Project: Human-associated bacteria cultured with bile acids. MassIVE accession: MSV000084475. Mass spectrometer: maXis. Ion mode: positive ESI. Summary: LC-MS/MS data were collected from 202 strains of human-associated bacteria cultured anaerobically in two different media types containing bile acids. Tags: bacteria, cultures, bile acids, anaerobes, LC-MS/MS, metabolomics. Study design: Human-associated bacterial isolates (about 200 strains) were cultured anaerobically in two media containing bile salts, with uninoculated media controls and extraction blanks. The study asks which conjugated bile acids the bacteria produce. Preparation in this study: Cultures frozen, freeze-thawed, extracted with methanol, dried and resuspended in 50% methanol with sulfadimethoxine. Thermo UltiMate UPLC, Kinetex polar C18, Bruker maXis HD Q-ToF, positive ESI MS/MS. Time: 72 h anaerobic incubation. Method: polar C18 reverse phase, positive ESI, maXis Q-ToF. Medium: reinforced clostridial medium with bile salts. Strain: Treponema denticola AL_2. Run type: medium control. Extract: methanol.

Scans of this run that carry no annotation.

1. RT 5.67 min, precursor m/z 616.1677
496.1719 [30]
498.1471 [46]
528.1573 [17]
540.0090 [31]
555.1717 [55]
556.1728 [22]
557.1658 [566]
558.1667 [196]
559.1702 [80]
572.1486 [50]
573.1494 [26]
586.1768 [21]
614.1795 [118]
616.1768 [999]

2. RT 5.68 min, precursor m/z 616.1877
274.9378 [30]
498.1550 [92]
526.1425 [28]
528.1661 [31]
540.0081 [71]
555.1687 [114]
556.1674 [49]
557.1652 [999]
558.0275 [55]
558.1645 [384]
559.1690 [49]
572.1501 [61]
573.1516 [61]
614.1754 [119]

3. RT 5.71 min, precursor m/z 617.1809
212.9170 [49]
393.9690 [101]
415.9815 [58]
477.9874 [99]
498.1533 [151]
540.0080 [255]
555.1675 [77]
557.1662 [999]
558.1681 [313]
559.1736 [104]
572.1487 [106]
614.1816 [124]
615.1782 [85]
617.1784 [605]

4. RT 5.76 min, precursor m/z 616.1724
484.1585 [19]
498.1412 [17]
539.2360 [15]
543.1523 [22]
544.1506 [15]
555.1642 [55]
557.1647 [349]
558.1696 [148]
559.1727 [23]
572.1498 [64]
573.1483 [20]
574.5697 [15]
614.1806 [133]
616.1790 [999]

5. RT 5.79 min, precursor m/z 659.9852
158.9655 [121]
226.9046 [115]
274.9048 [119]
414.8773 [111]
437.1995 [165]
455.2480 [156]
557.1616 [299]
558.1713 [208]
560.1790 [108]
572.1724 [104]
613.1796 [102]
616.1782 [999]
617.1811 [733]
618.1770 [206]

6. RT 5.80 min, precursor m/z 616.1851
332.9957 [23]
350.8943 [30]
498.1485 [23]
540.0070 [27]
555.1634 [36]
557.1637 [622]
558.0212 [22]
558.1709 [219]
559.1678 [68]
572.1516 [53]
573.1541 [25]
586.1667 [22]
614.1671 [70]
616.1766 [999]

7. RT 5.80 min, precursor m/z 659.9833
90.9766 [51]
145.0965 [60]
158.9708 [67]
264.9052 [56]
437.2054 [116]
541.1397 [68]
554.1431 [54]
557.1260 [55]
557.1673 [161]
557.7948 [58]
558.1669 [93]
616.1783 [999]
617.1752 [345]
618.1855 [211]

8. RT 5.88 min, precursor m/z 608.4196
161.1346 [35]
215.1830 [36]
339.2719 [51]
357.2798 [999]
358.2834 [272]
359.2877 [60]
403.2670 [40]
412.2740 [37]
412.7738 [51]
431.2491 [171]
432.2528 [51]
449.2546 [277]
467.2639 [120]
608.4247 [39]

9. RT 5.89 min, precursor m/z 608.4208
243.2128 [35]
263.2025 [28]
321.2584 [28]
339.2683 [52]
357.2799 [999]
358.2836 [319]
403.7707 [58]
412.7768 [29]
431.2460 [77]
432.2517 [49]
449.2586 [215]
450.2693 [67]
467.2650 [88]
608.4222 [29]

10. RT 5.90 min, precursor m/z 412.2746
147.1190 [103]
149.1328 [98]
163.1499 [79]
195.1382 [67]
215.1748 [101]
229.1969 [78]
261.1884 [60]
339.2678 [76]
340.2685 [62]
357.2794 [999]
358.2820 [255]
359.2847 [66]
395.2213 [88]
396.2319 [68]

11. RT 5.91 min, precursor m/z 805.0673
357.2809 [28]
358.2820 [10]
413.2650 [11]
415.2827 [999]
416.2862 [215]
417.2880 [27]
433.2931 [162]
434.2966 [39]
608.4199 [21]
608.9262 [16]

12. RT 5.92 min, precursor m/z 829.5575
184.0785 [32]
415.2798 [111]
433.2921 [23]
435.2383 [20]
437.1946 [310]
437.2641 [999]
438.1967 [87]
438.2688 [211]
439.2844 [26]
440.2731 [24]
455.2749 [35]
635.8799 [23]
827.5350 [23]
829.5545 [290]

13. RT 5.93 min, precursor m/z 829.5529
184.0748 [24]
415.2866 [74]
416.2876 [47]
433.2877 [29]
435.2675 [24]
437.1921 [295]
437.2654 [999]
438.1949 [44]
438.2712 [300]
439.2714 [46]
455.2736 [43]
646.7840 [26]
826.5416 [26]
829.5601 [90]

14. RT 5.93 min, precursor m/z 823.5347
415.2803 [183]
429.1964 [90]
431.2511 [637]
432.2543 [220]
437.1961 [195]
437.2650 [767]
449.2528 [492]
450.2671 [235]
467.2745 [312]
468.2683 [207]
618.3953 [89]
627.3968 [114]
628.3946 [86]
823.5410 [999]

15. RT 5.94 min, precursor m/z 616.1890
357.2757 [120]
358.2828 [65]
416.2879 [92]
429.2138 [71]
430.2254 [74]
554.1340 [66]
555.1518 [67]
557.1644 [999]
558.0317 [67]
558.1650 [376]
572.1407 [113]
573.1410 [65]
601.1489 [84]
614.1789 [232]

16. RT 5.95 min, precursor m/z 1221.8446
437.2642 [668]
438.2672 [149]
439.2733 [20]
455.2735 [26]
823.5378 [30]
824.5391 [116]
825.5432 [123]
826.5500 [25]
827.5401 [31]
828.5380 [24]
829.5562 [999]
830.5579 [496]
831.5638 [143]
832.5615 [16]

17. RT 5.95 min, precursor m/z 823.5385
415.2842 [255]
416.2952 [117]
431.2500 [654]
432.2696 [139]
437.1978 [213]
437.2626 [812]
449.2547 [512]
450.2514 [81]
467.2671 [354]
600.3781 [99]
618.3906 [87]
627.3884 [214]
628.3970 [80]
823.5407 [999]

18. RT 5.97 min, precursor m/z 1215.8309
431.2502 [18]
437.2628 [222]
438.2675 [17]
449.2585 [14]
627.4070 [11]
823.5378 [999]
824.0320 [12]
824.5421 [559]
825.5438 [169]
826.5520 [17]
827.5425 [21]
829.5556 [441]
830.5593 [138]

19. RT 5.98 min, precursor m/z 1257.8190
415.2775 [11]
437.2711 [41]
473.2401 [999]
474.2441 [211]
475.1837 [15]
475.2373 [263]
476.2419 [47]
829.5607 [40]
851.5502 [28]
865.5319 [65]
866.5307 [29]
867.5339 [37]
868.5285 [14]
1064.1506 [10]

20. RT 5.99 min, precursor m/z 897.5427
107.9651 [98]
437.2372 [79]
437.2659 [96]
474.7908 [104]
487.1649 [87]
559.2796 [93]
573.2495 [170]
623.1306 [76]
744.8512 [94]
840.1246 [93]
851.5443 [999]
852.5419 [742]
853.5599 [217]
854.5245 [77]

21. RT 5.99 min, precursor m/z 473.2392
80.9493 [207]
82.9474 [110]
83.0624 [89]
415.2824 [999]
416.2786 [161]
417.2685 [105]
418.2311 [99]
431.2481 [209]
433.2921 [252]
437.2624 [399]
438.2613 [116]
449.2587 [511]
471.3493 [97]
473.2399 [149]

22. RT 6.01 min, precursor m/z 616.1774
274.9289 [17]
429.2024 [21]
437.2560 [26]
477.9905 [24]
498.1483 [50]
555.1668 [42]
557.1647 [375]
558.1689 [131]
559.1766 [52]
572.1504 [60]
579.1998 [20]
586.1719 [26]
614.1747 [97]
616.1771 [999]

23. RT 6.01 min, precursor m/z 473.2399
80.9479 [376]
82.9472 [159]
341.1160 [125]
395.2218 [136]
413.2422 [149]
415.2859 [999]
416.2897 [209]
431.2386 [130]
433.3012 [457]
434.2927 [240]
437.2574 [587]
438.2691 [172]
449.2531 [290]
467.2655 [219]

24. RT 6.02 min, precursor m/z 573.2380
215.0829 [77]
307.1954 [120]
421.8212 [100]
429.2068 [79]
437.2683 [999]
438.2684 [526]
439.2688 [102]
450.2681 [83]
465.1262 [85]
467.2691 [112]
505.2613 [334]
506.2518 [114]
549.1829 [87]
573.2397 [77]

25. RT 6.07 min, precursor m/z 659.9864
135.0026 [60]
136.0855 [67]
323.1560 [124]
557.1642 [449]
558.1733 [330]
559.1338 [128]
575.1985 [75]
593.2507 [75]
616.1770 [999]
617.1752 [538]
618.1858 [257]
619.1655 [116]
632.1238 [62]
634.7990 [63]

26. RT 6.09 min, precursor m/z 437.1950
123.0409 [75]
123.1172 [92]
126.0567 [75]
136.0416 [96]
140.9674 [154]
158.9718 [90]
184.8937 [88]
232.9026 [71]
301.8655 [86]
323.2117 [96]
326.1582 [101]
327.2105 [129]
434.3309 [137]
437.1972 [999]

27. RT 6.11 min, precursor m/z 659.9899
200.9542 [49]
326.9008 [66]
382.8336 [48]
426.0454 [54]
539.1088 [50]
556.1695 [48]
557.0735 [48]
557.1723 [89]
558.1667 [56]
616.1750 [999]
616.6512 [52]
617.1785 [355]
617.2951 [59]
618.1767 [101]

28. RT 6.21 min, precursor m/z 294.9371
90.9759 [999]
106.9651 [221]
158.9613 [966]
218.9245 [197]
293.1458 [295]

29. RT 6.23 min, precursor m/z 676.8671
200.9538 [999]
336.9247 [179]
339.3391 [123]
362.3311 [87]
440.8057 [87]
549.1758 [79]
559.1372 [89]
559.2278 [91]
568.9584 [97]
616.1728 [312]
617.1953 [165]
634.1523 [91]
642.6381 [85]
673.3834 [87]

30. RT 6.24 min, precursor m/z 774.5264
90.9776 [62]
158.9617 [176]
162.9945 [62]
184.0721 [61]
200.9530 [80]
238.9220 [65]
298.8858 [64]
368.8516 [75]
437.1934 [999]
438.1943 [132]
439.2151 [99]
543.2220 [60]
544.8710 [60]
715.2769 [62]
